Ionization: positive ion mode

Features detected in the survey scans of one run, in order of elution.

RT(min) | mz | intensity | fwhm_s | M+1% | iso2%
3.97 | 226.081 | 7.4e1 | 3 | - | -
3.97 | 791.268 | 4.0e1 | 3 | - | -
3.97 | 341.137 | 1.2e2 | 3 | - | -
3.97 | 700.259 | 7.5e1 | 4 | - | -
3.99 | 1257.312 | 1.2e2 | 5 | 73 | -
4.00 | 387.195 | 8.7e1 | 3 | - | -
4.00 | 843.303 | 6.8e1 | 2 | - | -
4.01 | 440.107 | 8.2e1 | 3 | - | -
4.01 | 191.036 | 7.9e1 | 5 | - | -
4.01 | 225.150 | 6.3e1 | 4 | - | -
4.01 | 424.006 | 4.6e1 | 3 | - | -
4.01 | 102.016 | 3.8e1 | 5 | - | -
4.01 | 189.129 | 3.8e1 | 3 | - | -
4.01 | 163.111 | 3.6e1 | 3 | - | -
4.02 | 355.110 | 6.6e1 | 7 | - | -
4.02 | 373.123 | 6.0e1 | 3 | - | -
4.02 | 838.363 | 4.4e1 | 4 | - | -
4.03 | 489.168 | 8.9e1 | 2 | - | -
4.06 | 110.018 | 3.7e1 | 9 | - | -
4.06 | 492.148 | 3.6e1 | 2 | - | -
4.08 | 757.199 | 9.1e1 | 4 | 45 | -
4.08 | 154.994 | 3.7e1 | 8 | - | -
4.11 | 369.114 | 4.7e1 | 9 | - | -
4.13 | 595.148 | 9.0e1 | 3 | 31 | -
4.13 | 424.005 | 4.8e1 | 5 | - | -
4.14 | 698.609 | 8.9e1 | 4 | 125 | -
4.14 | 339.105 | 6.3e1 | 4 | - | -
4.14 | 1376.300 | 4.4e1 | 5 | - | -
4.15 | 354.115 | 1.2e2 | 3 | 31 | -
4.15 | 1341.303 | 4.5e1 | 4 | 91 | -
4.16 | 1181.256 | 7.4e1 | 3 | 71 | 30
4.18 | 193.050 | 1.2e2 | 3 | - | -
4.18 | 325.053 | 6.6e1 | 3 | - | -
4.19 | 1373.316 | 5.5e1 | 4 | - | -
4.22 | 476.298 | 9.8e1 | 3 | - | -
4.24 | 648.061 | 1.1e2 | 3 | - | -
4.24 | 435.103 | 4.1e1 | 4 | - | -
4.26 | 417.066 | 1.3e2 | 4 | - | -
4.26 | 345.109 | 1.2e2 | 4 | - | -
4.26 | 377.046 | 1.2e2 | 3 | - | -
